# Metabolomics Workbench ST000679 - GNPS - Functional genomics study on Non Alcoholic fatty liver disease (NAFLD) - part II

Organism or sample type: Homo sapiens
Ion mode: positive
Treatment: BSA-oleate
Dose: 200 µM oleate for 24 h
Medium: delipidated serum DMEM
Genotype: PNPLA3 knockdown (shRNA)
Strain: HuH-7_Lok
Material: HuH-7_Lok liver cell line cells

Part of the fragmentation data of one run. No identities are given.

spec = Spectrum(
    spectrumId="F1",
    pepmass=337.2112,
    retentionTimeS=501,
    peaks=[(337.2132, 69), (279.0901, 10), (279.0771, 2), (236.1377, 3), (151.0665, 2), (124.0769, 2), (121.1018, 2), (84.0789, 2), (83.0854, 2), (59.0628, 100)]
)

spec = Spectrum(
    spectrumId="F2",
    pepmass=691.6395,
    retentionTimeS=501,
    peaks=[(674.5803, 55), (673.5804, 2), (656.5702, 100), (655.5641, 3), (582.5309, 2), (413.2672, 2), (394.3413, 1), (392.3257, 33), (391.3217, 24), (374.3155, 1), (366.3090, 3), (365.3055, 3), (340.2938, 39), (339.2903, 42), (318.2884, 8), (317.2843, 7), (300.2773, 5), (299.2742, 5), (266.2564, 1), (265.2531, 1), (219.2105, 1), (135.1162, 1), (121.1011, 1)]
)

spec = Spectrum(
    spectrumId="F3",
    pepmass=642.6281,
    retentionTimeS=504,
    peaks=[(625.5682, 11), (624.5950, 1), (607.5582, 100), (606.5533, 4), (605.5533, 2), (369.3275, 13), (368.3249, 16), (367.3202, 7), (343.3112, 10), (342.3094, 15), (341.3006, 16), (340.2945, 11), (339.2902, 8), (315.2810, 9), (314.2779, 16), (313.2738, 10), (276.2680, 1)]
)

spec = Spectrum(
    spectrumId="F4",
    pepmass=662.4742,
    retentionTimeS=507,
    peaks=[(645.5857, 5), (645.5571, 10), (645.5305, 15), (644.6308, 100), (644.5756, 30), (632.6252, 5), (630.6328, 5), (630.6063, 5), (627.5344, 34), (626.6162, 11), (608.5571, 4), (391.3134, 4), (377.3076, 5), (363.2863, 11), (361.2685, 11), (342.3149, 5), (341.3032, 36), (339.2912, 55), (298.3012, 4), (295.2861, 4), (282.2774, 9), (278.2845, 6), (277.2780, 4), (271.2430, 4), (266.2906, 4), (265.2672, 4), (264.2665, 15), (263.2594, 4), (252.2669, 7)]
)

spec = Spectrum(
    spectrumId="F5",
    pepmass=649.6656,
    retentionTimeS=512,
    peaks=[(631.6161, 100), (630.6179, 1), (613.6110, 14), (601.6078, 3), (367.3199, 10), (339.2881, 8), (283.2820, 4), (282.2780, 4), (265.2712, 18), (264.2681, 23), (263.2556, 4), (262.2516, 6), (253.2719, 2), (252.2668, 3), (236.2360, 1)]
)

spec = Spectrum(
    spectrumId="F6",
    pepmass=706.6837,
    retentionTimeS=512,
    peaks=[(706.6770, 100), (704.4206, 1), (689.6564, 1), (689.5817, 8), (671.5854, 6), (670.5948, 1), (648.6358, 1), (630.6194, 4), (629.5465, 16), (612.5944, 1), (605.6093, 1), (601.5264, 1), (519.4375, 1), (435.3418, 1), (409.3315, 2), (407.3142, 15), (406.3408, 1), (381.2986, 26), (368.3229, 1), (340.2932, 1), (339.2868, 1), (291.2647, 1), (273.2560, 1), (265.2501, 1), (264.2727, 1), (184.0710, 2), (59.0630, 11)]
)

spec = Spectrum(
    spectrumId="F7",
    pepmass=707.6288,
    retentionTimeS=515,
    peaks=[(690.5770, 23), (689.6094, 2), (672.5825, 8), (672.5405, 2), (662.6461, 5), (649.6278, 2), (648.6335, 3), (644.6354, 13), (631.6186, 9), (630.5542, 100), (629.5493, 6), (606.6168, 3), (602.5231, 13), (556.5277, 3), (429.2436, 3), (410.3312, 9), (409.3334, 8), (408.3193, 52), (407.3151, 45), (382.3033, 96), (381.2991, 94), (380.2923, 4), (379.2866, 2), (292.2726, 5), (291.2664, 6), (278.2846, 4), (273.2559, 2), (266.2568, 3), (265.2534, 2), (262.2542, 3), (184.0748, 2), (59.0629, 31)]
)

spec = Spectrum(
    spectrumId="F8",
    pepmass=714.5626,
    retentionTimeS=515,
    peaks=[(714.5627, 100), (697.5606, 1), (696.6265, 1), (575.5063, 23), (551.4905, 1), (458.3639, 1), (443.3167, 23), (441.3025, 2), (417.2961, 2), (415.2862, 13), (389.2728, 1), (339.2864, 1), (237.2279, 1), (237.2166, 1), (219.2062, 1), (179.0695, 1), (105.0332, 1)]
)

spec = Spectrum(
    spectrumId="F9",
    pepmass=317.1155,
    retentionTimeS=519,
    peaks=[(317.1163, 100), (258.2480, 4), (256.9650, 10), (214.9530, 2), (89.1127, 3), (59.0684, 1)]
)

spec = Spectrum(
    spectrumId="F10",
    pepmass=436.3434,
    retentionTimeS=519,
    peaks=[(436.3452, 100), (419.3805, 2), (419.3222, 4), (419.3044, 2), (391.2851, 45), (377.1360, 3), (377.1239, 6), (354.3749, 1), (335.1553, 7), (279.1544, 4), (261.1509, 3), (261.1384, 1), (261.0455, 8), (217.0574, 3), (167.0319, 11), (149.0223, 53), (113.1306, 3), (113.0627, 2)]
)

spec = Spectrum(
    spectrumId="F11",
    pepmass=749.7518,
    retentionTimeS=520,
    peaks=[(749.7430, 100), (732.6564, 2), (714.6163, 1), (713.5433, 1), (690.5943, 1), (676.6633, 1), (662.6457, 8), (650.6545, 2), (650.6301, 1), (648.6476, 1), (648.6152, 1), (644.6338, 18), (632.6201, 1), (630.6473, 1), (630.6161, 2), (626.6320, 2), (612.5979, 1), (608.5662, 1), (607.5726, 1), (433.3089, 1), (431.3398, 1), (430.3313, 1), (408.3638, 1), (278.2890, 1), (264.2673, 2), (185.0766, 1), (184.0692, 2), (102.1294, 1), (88.1131, 19)]
)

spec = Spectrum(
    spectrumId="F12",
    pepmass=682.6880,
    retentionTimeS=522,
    peaks=[(665.5892, 30), (665.4594, 39), (664.6572, 3), (647.5888, 100), (646.5955, 2), (646.5745, 3), (637.6216, 3), (619.6170, 12), (609.3978, 8), (605.5516, 3), (553.3384, 2), (553.3208, 2), (552.3275, 3), (497.2672, 3), (496.2690, 3), (493.4350, 2), (465.3850, 3), (411.3512, 3), (397.3580, 2), (396.3559, 3), (395.3544, 2), (394.3477, 2), (383.3358, 14), (382.3376, 12), (381.3342, 6), (381.2993, 2), (369.3380, 2), (368.3233, 4), (355.3146, 2), (354.3120, 3), (353.3058, 2), (341.2964, 9), (340.2937, 11), (339.2890, 6), (326.2762, 2), (59.0613, 4)]
)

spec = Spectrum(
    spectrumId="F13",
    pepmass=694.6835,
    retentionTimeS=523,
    peaks=[(677.5986, 38), (676.6571, 3), (659.5899, 79), (658.5851, 3), (636.6221, 1), (618.6188, 7), (617.5511, 4), (603.5362, 47), (600.6091, 1), (589.5156, 4), (579.5367, 23), (575.5045, 8), (423.3490, 10), (409.3319, 4), (395.3166, 100), (393.3274, 16), (392.3232, 21), (391.3209, 8), (381.2995, 6), (369.3255, 2), (367.3151, 2), (343.3107, 13), (342.3086, 25), (341.3059, 15), (340.2940, 1), (339.2879, 1), (319.2936, 4), (318.2869, 7), (317.2843, 4), (301.2812, 2), (300.2784, 3), (299.2767, 3), (265.2539, 3), (135.1162, 1), (121.1018, 1), (59.0629, 18)]
)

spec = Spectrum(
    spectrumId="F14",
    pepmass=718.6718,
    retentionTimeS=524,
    peaks=[(701.6111, 59), (683.6005, 100), (609.5692, 1), (603.5354, 1), (577.5186, 2), (447.3839, 1), (445.3668, 6), (421.3694, 2), (419.3531, 28), (401.3447, 2), (393.3379, 3), (391.3230, 6), (371.3301, 1), (367.3226, 9), (365.3064, 2), (345.3158, 7), (339.2900, 30), (337.2743, 1), (327.3041, 2), (317.2849, 2), (313.2734, 7)]
)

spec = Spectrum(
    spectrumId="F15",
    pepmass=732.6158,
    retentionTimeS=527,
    peaks=[(732.6089, 100), (715.6562, 1), (715.5897, 5), (697.5822, 1), (673.6001, 1), (655.5721, 3), (647.5846, 1), (627.5314, 4), (591.5378, 2), (591.5134, 1), (547.3323, 1), (545.4640, 2), (463.3821, 2), (461.3634, 2), (437.3658, 1), (435.3389, 1), (433.3306, 4), (423.3450, 1), (409.3312, 11), (405.2999, 1), (387.3581, 5), (385.3476, 1), (381.2972, 3), (369.3615, 1), (369.3414, 1), (355.2772, 1), (339.2854, 1), (317.2778, 1), (289.2484, 1), (271.2435, 1), (243.2132, 1), (205.1983, 1), (184.0730, 11)]
)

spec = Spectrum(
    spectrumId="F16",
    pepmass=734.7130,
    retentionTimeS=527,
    peaks=[(734.7060, 100), (732.2000, 2), (717.6644, 1), (717.6238, 3), (717.5748, 2), (699.6484, 2), (699.5871, 2), (658.6508, 4), (647.6685, 2), (647.6304, 2), (629.5238, 2), (609.2454, 2), (463.3633, 2), (435.3322, 2), (411.3312, 3), (410.3366, 3), (409.3390, 1), (388.3585, 2), (384.9984, 2), (369.3487, 6), (356.9735, 2), (185.0759, 2), (184.0728, 36), (88.1138, 3), (59.0626, 7)]
)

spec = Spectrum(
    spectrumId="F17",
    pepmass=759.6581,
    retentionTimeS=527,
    peaks=[(759.6565, 100), (757.1664, 1), (757.1282, 1), (742.6249, 2), (742.5961, 4), (724.6499, 1), (682.5734, 2), (674.5914, 2), (658.6649, 1), (658.6241, 2), (644.5616, 1), (618.6221, 2), (618.5949, 2), (618.5624, 2), (605.5358, 1), (507.4527, 2), (477.4234, 1), (464.3802, 1), (354.2700, 1), (339.2763, 1), (185.0798, 3), (184.0724, 23), (59.0626, 10)]
)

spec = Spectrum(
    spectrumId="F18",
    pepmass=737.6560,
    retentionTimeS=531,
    peaks=[(737.6512, 82), (720.7027, 8), (720.6464, 4), (720.5255, 13), (702.6121, 19), (702.5813, 10), (684.5692, 6), (650.6434, 39), (638.6419, 4), (632.6430, 52), (632.6175, 20), (620.6398, 5), (602.6538, 4), (579.5315, 14), (433.3315, 4), (431.3202, 7), (339.2937, 5), (264.2680, 17), (88.1125, 100), (59.0621, 9)]
)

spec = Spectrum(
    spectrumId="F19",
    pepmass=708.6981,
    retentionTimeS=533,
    peaks=[(708.6896, 100), (706.4364, 2), (691.5931, 5), (673.5950, 2), (650.6500, 2), (632.6310, 10), (631.5671, 19), (603.5344, 46), (575.5049, 4), (521.4590, 2), (491.4090, 1), (465.3902, 1), (437.3613, 7), (409.3314, 97), (381.3000, 33), (265.2531, 4), (264.2675, 2), (247.2412, 1), (59.0630, 22)]
)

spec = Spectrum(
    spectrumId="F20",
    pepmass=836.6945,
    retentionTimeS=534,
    peaks=[(819.7048, 27), (801.6975, 64), (783.6878, 5), (777.6047, 2), (776.6230, 4), (776.5855, 4), (759.5728, 3), (672.6226, 5), (651.5316, 11), (619.5256, 2), (603.5352, 10), (591.4988, 35), (577.5124, 9), (576.5066, 6), (575.5045, 44), (574.4987, 2), (573.4838, 10), (565.4772, 35), (564.4681, 7), (563.4664, 19), (551.4983, 4), (550.4892, 2), (549.4871, 100), (548.4727, 3), (547.4707, 95), (545.4587, 10), (537.4498, 46), (536.4459, 12), (535.4419, 4), (521.4557, 13), (519.4399, 28), (339.2863, 3), (313.2747, 2), (311.2537, 3), (285.2406, 2), (253.2127, 2)]
)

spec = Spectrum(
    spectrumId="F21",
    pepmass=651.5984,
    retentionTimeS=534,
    peaks=[(633.6368, 100), (632.6346, 5), (631.6154, 2), (615.6279, 32), (603.6276, 9), (369.3915, 3), (368.3891, 2), (283.2834, 9), (282.2801, 11), (265.2725, 34), (264.2688, 40), (253.2725, 5), (252.2690, 7)]
)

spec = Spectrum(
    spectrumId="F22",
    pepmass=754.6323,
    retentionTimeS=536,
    peaks=[(754.6282, 57), (695.4636, 2), (694.6021, 1), (672.6246, 100), (651.6582, 1), (633.6379, 4), (613.5161, 4), (571.4729, 1)]
)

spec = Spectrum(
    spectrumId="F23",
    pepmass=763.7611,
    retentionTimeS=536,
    peaks=[(763.7640, 100), (746.6996, 2), (745.5750, 3), (730.5368, 2), (715.5729, 2), (676.6624, 6), (658.6483, 15), (655.5325, 2), (640.6351, 2), (632.6347, 3), (578.5328, 3), (447.3209, 7), (264.2702, 2), (185.0759, 3), (184.0732, 9), (88.1132, 18), (59.0632, 8)]
)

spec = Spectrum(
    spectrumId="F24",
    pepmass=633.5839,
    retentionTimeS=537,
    peaks=[(631.6189, 4), (615.6265, 46), (603.6281, 10), (369.3911, 3), (368.3889, 3), (283.2810, 11), (282.2784, 14), (265.2718, 76), (264.2684, 100), (253.2718, 7), (252.2691, 11)]
)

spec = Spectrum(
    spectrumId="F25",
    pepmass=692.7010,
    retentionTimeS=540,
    peaks=[(692.7020, 100), (690.4902, 1), (675.5916, 4), (674.6749, 18), (657.5857, 9), (657.5560, 1), (656.6636, 2), (634.6714, 1), (634.6442, 2), (616.6273, 1), (595.2457, 1), (577.5180, 8), (425.3970, 1), (423.3939, 1), (414.2725, 20), (413.2682, 14), (393.3390, 1), (391.3218, 2), (369.3367, 4), (368.3940, 1), (367.3229, 1), (363.2980, 1), (341.3077, 1), (339.2921, 2), (317.2904, 1), (307.3175, 1), (306.3094, 1), (302.1464, 5), (301.1439, 7), (289.2557, 1), (280.2869, 1), (279.2879, 3), (278.2854, 2), (266.2805, 1), (59.0624, 9)]
)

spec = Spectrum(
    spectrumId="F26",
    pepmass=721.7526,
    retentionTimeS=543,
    peaks=[(721.7418, 2), (704.6255, 15), (703.6808, 1), (686.6169, 100), (685.6141, 2), (450.4027, 2), (449.4019, 1), (448.3857, 1), (424.3862, 4), (423.3824, 3), (422.3722, 5), (421.3704, 4), (420.3578, 2), (419.3553, 2), (397.2736, 3), (396.3600, 2), (395.3507, 1), (366.3102, 1), (365.3044, 1), (342.3091, 1), (341.3037, 1), (340.2935, 4), (339.2894, 4), (338.2777, 2), (337.2729, 2), (313.2767, 1), (311.2617, 1), (88.1128, 1)]
)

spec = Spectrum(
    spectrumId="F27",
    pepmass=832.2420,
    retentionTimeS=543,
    peaks=[(832.2402, 100), (829.6014, 1), (815.6679, 1), (815.2300, 1), (772.6378, 1), (772.6082, 2), (772.5823, 1), (750.6096, 1), (691.6569, 7), (601.5463, 1), (601.5167, 1), (577.1291, 1), (577.1125, 2), (575.5091, 1), (573.4888, 1), (561.4524, 1), (547.4630, 1), (503.1096, 4), (429.1056, 1), (429.0847, 2), (415.0385, 2), (415.0179, 1), (400.9825, 1), (369.1121, 1), (355.0683, 22), (341.0146, 3), (326.9664, 1), (295.1082, 1), (281.0518, 7), (267.0024, 1), (221.0827, 4), (207.0318, 1), (184.0729, 1), (147.0662, 1)]
)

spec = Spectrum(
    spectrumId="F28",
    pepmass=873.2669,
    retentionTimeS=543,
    peaks=[(873.2731, 100), (870.9569, 1), (856.7882, 1), (856.7036, 1), (855.7908, 2), (855.7536, 2), (855.7170, 4), (838.6936, 4), (815.6382, 3), (813.5884, 2), (786.6050, 6), (688.6310, 1), (617.5034, 1), (603.5424, 3), (603.5168, 1), (602.5226, 4), (601.5169, 7), (591.5044, 2), (578.5304, 2), (577.4531, 1), (576.4902, 1), (575.5039, 3), (575.4842, 1), (574.4926, 1), (573.4811, 7), (564.4743, 2), (547.4734, 1), (184.0711, 23), (125.0050, 1), (59.0636, 6)]
)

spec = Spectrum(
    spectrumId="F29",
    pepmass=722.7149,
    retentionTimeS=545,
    peaks=[(705.6196, 8), (705.4927, 2), (704.6851, 5), (687.6174, 33), (646.6505, 4), (631.5623, 4), (617.5501, 2), (603.5321, 44), (575.5064, 3), (540.5336, 3), (535.4783, 1), (522.5240, 9), (507.4390, 2), (493.4279, 2), (479.4106, 2), (451.3766, 5), (437.3647, 2), (424.3867, 2), (423.3499, 100), (409.3310, 2), (405.3543, 1), (395.3163, 5), (341.2923, 2), (339.2884, 1), (265.2516, 2), (245.1886, 4), (229.1954, 2), (217.1935, 1), (203.1785, 1), (191.1779, 1), (177.1628, 2), (163.1481, 1), (149.1309, 2), (135.1164, 2), (121.1010, 1), (59.0625, 10)]
)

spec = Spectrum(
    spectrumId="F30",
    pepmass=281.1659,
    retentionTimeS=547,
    peaks=[(281.1654, 23), (207.0919, 18), (206.0918, 8), (205.0845, 3), (151.0284, 100), (150.0266, 79), (149.0231, 54), (123.0331, 3), (122.0333, 3), (121.0280, 3), (93.0335, 1)]
)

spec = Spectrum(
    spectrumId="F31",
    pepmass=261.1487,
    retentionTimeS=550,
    peaks=[(242.9628, 7), (203.1133, 21), (160.0353, 52), (159.0331, 55), (141.0364, 17), (141.0179, 17), (140.0024, 40), (102.1305, 29), (99.9830, 38), (98.9762, 100), (77.0395, 8)]
)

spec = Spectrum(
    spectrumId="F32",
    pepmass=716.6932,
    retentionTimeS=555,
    peaks=[(716.6880, 100), (699.6375, 1), (699.5867, 3), (698.6185, 1), (639.6420, 2), (609.2523, 1), (601.5325, 2), (575.5042, 7), (356.9642, 1), (59.0621, 16)]
)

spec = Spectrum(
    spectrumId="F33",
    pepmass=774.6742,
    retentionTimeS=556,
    peaks=[(774.6710, 100), (757.6791, 2), (757.6405, 5), (756.7202, 16), (739.6470, 3), (739.6169, 2), (655.5663, 1), (601.5092, 2), (587.5024, 1), (575.5031, 2), (573.4879, 2), (571.4917, 2), (538.5243, 5), (536.4973, 2), (533.4600, 2), (522.5271, 3), (520.5125, 20), (519.4683, 1), (519.4406, 3), (517.4221, 1), (512.5072, 1), (510.5001, 1), (505.4292, 6), (503.4129, 3), (502.4937, 1), (494.4933, 6), (492.4797, 5), (477.3943, 3), (475.3845, 2), (474.4668, 1), (451.4125, 2), (451.3849, 1), (451.3682, 2), (423.3652, 3), (284.2938, 2), (184.0730, 10)]
)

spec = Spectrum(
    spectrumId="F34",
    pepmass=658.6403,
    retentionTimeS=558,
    peaks=[(658.6445, 87), (640.6272, 100), (360.3496, 14)]
)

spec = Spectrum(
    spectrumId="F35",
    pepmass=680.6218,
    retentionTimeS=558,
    peaks=[(680.6206, 100), (663.4523, 20), (662.6700, 22), (644.6575, 2), (632.6733, 1), (607.3908, 6), (551.3289, 4), (495.2630, 3), (439.2021, 1), (294.3042, 1), (293.3029, 2), (292.2989, 1), (266.2742, 1), (265.2696, 2), (264.2665, 2)]
)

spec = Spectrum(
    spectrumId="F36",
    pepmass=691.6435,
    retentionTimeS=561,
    peaks=[(413.2665, 100), (409.3853, 4), (301.1404, 33)]
)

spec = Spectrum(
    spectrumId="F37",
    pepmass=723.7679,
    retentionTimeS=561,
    peaks=[(706.6420, 7), (688.6317, 100), (687.6287, 2), (663.4536, 1), (452.4187, 10), (451.4139, 6), (424.3867, 10), (423.3826, 7), (340.2932, 6), (339.2895, 7), (312.2612, 3), (311.2571, 5)]
)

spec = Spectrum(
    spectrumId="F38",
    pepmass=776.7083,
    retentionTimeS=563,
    peaks=[(774.2869, 3), (759.6646, 11), (758.7363, 100), (741.6805, 5), (575.5023, 6), (573.4850, 7), (547.4702, 5), (545.4569, 14), (542.5413, 7), (541.5434, 6), (540.5269, 5), (538.5275, 4), (535.4745, 24), (534.4891, 11), (533.4528, 20), (524.5352, 39), (523.5284, 37), (522.5223, 34), (520.5057, 5), (520.4631, 4), (519.4385, 9), (512.5081, 6), (508.4697, 5), (507.4388, 17), (506.4382, 7), (505.5161, 4), (505.4256, 29), (504.5013, 4), (494.4896, 70), (491.4161, 4), (479.4115, 15), (477.3919, 11), (407.3646, 4), (266.2815, 3), (264.2681, 4), (184.0727, 4)]
)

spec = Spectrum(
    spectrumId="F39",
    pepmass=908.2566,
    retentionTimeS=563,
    peaks=[(908.2606, 100), (891.7518, 1), (891.2250, 1), (890.7731, 2), (873.7612, 2), (872.8031, 1), (872.7803, 1), (872.7583, 1), (857.7527, 5), (731.6179, 1), (625.5215, 1), (617.5167, 4), (605.5520, 2), (604.5383, 3), (603.5294, 1), (601.5187, 5), (591.5083, 4), (590.5202, 3), (589.5207, 1), (577.5203, 11), (575.5063, 5), (467.3703, 1), (431.0897, 6), (430.0928, 4), (429.0897, 6), (357.0690, 3), (356.0723, 2), (355.0691, 6), (343.0193, 1), (342.0179, 1), (341.0168, 3), (283.0515, 1), (281.0505, 2), (222.0820, 1), (221.0856, 2), (59.0633, 2)]
)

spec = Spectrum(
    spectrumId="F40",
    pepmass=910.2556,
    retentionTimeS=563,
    peaks=[(910.2577, 100), (907.8817, 2), (893.7427, 2), (859.7947, 3), (859.7283, 2), (858.7680, 4), (841.7310, 2), (748.7472, 2), (628.5095, 2), (619.5241, 2), (618.5168, 3), (603.5251, 3), (602.5444, 2), (602.5166, 4), (601.5058, 3), (593.5125, 2), (591.4984, 2), (579.5263, 4), (578.5258, 13), (577.5199, 5), (576.5027, 6), (575.5020, 6), (573.4819, 3), (433.0916, 2), (432.0882, 3), (431.0846, 5), (430.0825, 3), (429.0916, 3), (358.0706, 2), (357.0679, 5), (356.0700, 2), (355.0696, 3), (343.0141, 2), (283.0520, 2), (223.0831, 2), (221.0869, 2)]
)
